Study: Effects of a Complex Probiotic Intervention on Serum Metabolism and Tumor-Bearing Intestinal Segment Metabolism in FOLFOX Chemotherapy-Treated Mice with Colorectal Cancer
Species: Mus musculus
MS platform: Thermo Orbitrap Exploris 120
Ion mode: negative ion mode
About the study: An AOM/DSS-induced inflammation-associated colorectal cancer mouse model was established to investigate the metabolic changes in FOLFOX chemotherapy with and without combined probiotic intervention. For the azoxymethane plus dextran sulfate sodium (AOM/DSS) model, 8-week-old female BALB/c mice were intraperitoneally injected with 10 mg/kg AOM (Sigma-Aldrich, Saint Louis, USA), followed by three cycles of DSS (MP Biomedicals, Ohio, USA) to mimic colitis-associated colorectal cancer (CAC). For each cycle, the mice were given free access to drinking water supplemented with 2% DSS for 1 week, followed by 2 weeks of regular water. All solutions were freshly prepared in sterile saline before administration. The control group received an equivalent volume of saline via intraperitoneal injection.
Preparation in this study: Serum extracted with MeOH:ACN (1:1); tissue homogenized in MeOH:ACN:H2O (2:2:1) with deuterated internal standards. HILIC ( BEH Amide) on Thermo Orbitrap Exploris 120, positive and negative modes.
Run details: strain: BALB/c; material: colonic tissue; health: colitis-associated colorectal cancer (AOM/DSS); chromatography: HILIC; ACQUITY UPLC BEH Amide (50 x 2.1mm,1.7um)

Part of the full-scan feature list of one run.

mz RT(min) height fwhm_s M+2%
98.021 2.13 2.1e5 4 -
256.019 2.13 2.0e5 22 -
276.018 2.13 1.7e5 4 -
232.028 2.13 1.6e5 3 -
200.061 2.14 8.4e5 4 34
191.082 2.14 3.3e5 3 -
215.072 2.14 2.5e5 3 -
230.030 2.14 1.8e5 3 -
209.948 2.15 5.5e5 17 16
189.033 2.15 3.4e5 3 -
351.084 2.15 1.9e5 15 -
172.994 2.15 1.7e5 7 -
201.124 2.16 9.7e5 3 -
468.272 2.16 5.0e5 3 -
188.971 2.16 2.3e5 7 -
259.075 2.16 2.3e5 3 -
343.129 2.16 1.7e5 3 -
231.134 2.17 7.6e5 3 -
285.170 2.17 5.1e5 4 -
235.108 2.17 2.8e5 3 -
240.035 2.17 2.5e5 35 -
363.151 2.17 2.1e5 3 -
348.165 2.17 1.6e5 3 -
187.108 2.17 1.5e5 3 -
221.092 2.18 1.5e6 4 -
251.103 2.18 1.2e6 4 -
202.987 2.18 4.6e5 9 -
187.009 2.18 3.6e5 9 -
340.067 2.18 3.3e5 3 -
288.083 2.18 2.7e5 3 -
229.144 2.18 2.7e5 4 -
306.057 2.19 1.3e6 4 -
127.001 2.19 7.3e5 17 -
328.039 2.19 5.9e5 4 -
255.046 2.19 3.0e5 32 -
153.030 2.19 2.9e5 4 -
142.975 2.19 2.2e5 17 -
541.334 2.19 2.2e5 3 -
344.013 2.19 2.1e5 5 -
302.098 2.19 2.1e5 3 -
305.073 2.19 1.8e5 3 -
336.080 2.19 1.6e5 3 -
204.030 2.20 1.7e6 3 -
393.161 2.20 1.0e6 4 -
259.012 2.20 9.2e5 3 -
330.166 2.20 8.6e5 4 -
267.025 2.20 2.6e5 3 -
142.050 2.20 2.1e5 5 -
157.025 2.20 2.0e5 18 -
393.263 2.20 1.8e5 4 -
162.939 2.22 4.6e5 19 -
551.085 2.22 3.0e5 7 -
290.059 2.22 2.0e5 6 -
488.090 2.23 8.8e5 12 11
167.013 2.23 1.6e5 3 -
114.936 2.24 1.7e5 33 -
230.996 2.25 6.9e5 3 -
394.161 2.26 3.1e5 5 -
172.097 2.27 2.2e5 4 -
602.294 2.27 1.8e5 3 -
261.124 2.27 1.5e5 6 -
129.030 2.28 4.6e5 9 -
190.071 2.28 4.1e5 4 -
143.991 2.28 4.0e5 13 -
119.947 2.28 2.7e5 18 -
222.951 2.28 2.4e5 16 -
206.974 2.28 2.4e5 15 -
156.004 2.28 2.4e5 50 -
225.926 2.28 1.7e5 15 -
249.091 2.29 8.1e5 5 -
86.024 2.29 2.9e5 30 -
572.298 2.31 8.3e5 3 -
314.064 2.31 7.6e5 5 29
278.087 2.31 6.5e5 7 -
570.282 2.31 5.5e5 3 -
219.977 2.31 5.2e5 14 -
349.099 2.31 3.8e5 25 -
260.077 2.31 2.2e5 5 -
119.035 2.32 9.3e5 7 -
215.027 2.32 2.5e5 3 -
653.244 2.32 1.7e5 3 -
608.390 2.32 1.5e5 3 -
544.266 2.33 1.8e6 3 -
220.082 2.33 9.0e5 7 -
134.047 2.33 8.1e5 29 -
231.134 2.33 7.8e5 3 -
251.103 2.33 6.2e5 4 -
606.376 2.33 5.8e5 3 -
351.139 2.33 4.8e5 3 -
280.103 2.33 3.7e5 7 -
647.318 2.33 3.6e5 3 -
212.053 2.33 2.1e5 3 -
319.113 2.33 2.0e5 5 -
288.038 2.33 1.5e5 4 -
643.287 2.34 1.1e6 3 -
592.360 2.34 3.9e5 3 -
604.360 2.34 3.2e5 3 -
602.344 2.34 2.6e5 3 -
645.302 2.34 2.2e5 3 -
117.055 2.35 6.0e5 4 -
580.360 2.35 4.6e5 3 -
704.265 2.35 2.9e5 3 -
701.289 2.35 2.6e5 3 -
480.272 2.35 2.2e5 3 -
427.134 2.35 2.2e5 3 -
720.239 2.35 2.0e5 4 -
100.040 2.35 1.7e5 8 -
212.022 2.35 1.6e5 7 -
621.302 2.36 2.2e6 3 10
222.097 2.36 1.8e6 5 -
162.055 2.36 7.8e5 4 -
258.074 2.36 7.5e5 4 -
520.266 2.36 7.2e5 3 -
576.329 2.36 4.9e5 3 -
291.022 2.36 4.7e5 4 -
288.048 2.36 4.7e5 4 -
236.078 2.36 4.4e5 4 -
306.996 2.36 2.2e5 3 -
254.220 2.36 2.2e5 51 -
260.070 2.36 2.1e5 3 -
574.313 2.36 1.9e5 3 -
304.022 2.36 1.7e5 3 -
597.303 2.37 1.3e6 3 -
552.329 2.37 6.7e5 3 -
495.271 2.37 6.5e5 5 -
101.060 2.37 1.6e5 4 -
166.036 2.38 1.8e6 4 -
550.313 2.38 1.5e6 3 -
538.313 2.38 5.3e5 3 -
229.032 2.38 2.2e5 5 -
595.287 2.39 1.3e6 3 -
272.033 2.39 5.7e5 8 -
473.116 2.39 5.2e5 7 -
494.250 2.39 3.5e5 3 -
225.054 2.39 3.2e5 7 -
253.092 2.39 3.0e5 4 -
423.172 2.39 2.9e5 4 -
434.188 2.39 2.6e5 3 -
441.090 2.39 2.5e5 6 -
548.298 2.39 2.5e5 3 -
454.119 2.39 2.0e5 13 -
256.093 2.39 1.9e5 5 -
398.032 2.39 1.9e5 9 -
188.082 2.39 1.9e5 5 -
335.028 2.39 1.9e5 4 -
371.192 2.39 1.8e5 3 -
536.298 2.39 1.6e5 3 -
193.071 2.39 1.6e5 3 -
319.088 2.39 1.5e5 7 -
562.253 2.41 1.5e6 3 -
609.276 2.41 1.3e6 4 -
183.015 2.41 1.1e6 7 -
625.249 2.41 8.8e5 4 -
491.089 2.41 6.9e5 11 -
1049.602 2.41 6.8e5 3 -
606.288 2.41 4.9e5 3 -
622.265 2.41 3.8e5 3 -
581.222 2.41 3.6e5 3 -
518.227 2.41 3.5e5 3 -
647.231 2.41 3.3e5 4 -
631.257 2.41 2.9e5 3 -
644.256 2.41 2.2e5 3 -
708.320 2.41 1.9e5 3 -
302.171 2.41 1.8e5 3 -
787.398 2.41 1.8e5 3 -
554.085 2.41 1.6e5 9 -
360.176 2.41 1.6e5 5 -
464.198 2.42 1.2e6 4 -
510.282 2.42 1.0e6 3 -
401.203 2.42 7.5e5 4 -
379.146 2.42 2.3e5 4 -
316.150 2.42 2.1e5 4 -
236.991 2.42 2.0e5 13 -
203.999 2.43 3.0e5 15 -
283.028 2.43 2.9e5 12 -
299.005 2.43 2.5e5 12 -
625.334 2.43 2.4e5 3 -
99.006 2.43 1.9e5 17 -
173.092 2.44 3.2e5 3 -
201.087 2.44 2.9e5 4 -
215.082 2.44 1.6e5 3 -
681.321 2.45 1.0e6 3 -
272.061 2.45 8.2e5 9 -
684.296 2.45 7.1e5 3 -
75.008 2.45 6.8e5 17 -
697.295 2.45 6.0e5 3 -
266.084 2.45 5.3e5 3 -
700.269 2.45 4.9e5 3 -
243.159 2.45 1.8e5 5 -
168.066 2.45 1.7e5 3 -
205.123 2.45 1.6e5 3 -
201.124 2.46 1.6e6 3 -
246.074 2.46 1.5e6 3 -
306.082 2.46 9.6e5 4 17
329.232 2.46 7.7e5 5 -
262.048 2.46 7.6e5 3 -
322.060 2.46 7.4e5 3 -
367.106 2.46 4.0e5 2 -
390.212 2.46 2.7e5 5 -
286.002 2.46 2.4e5 5 -
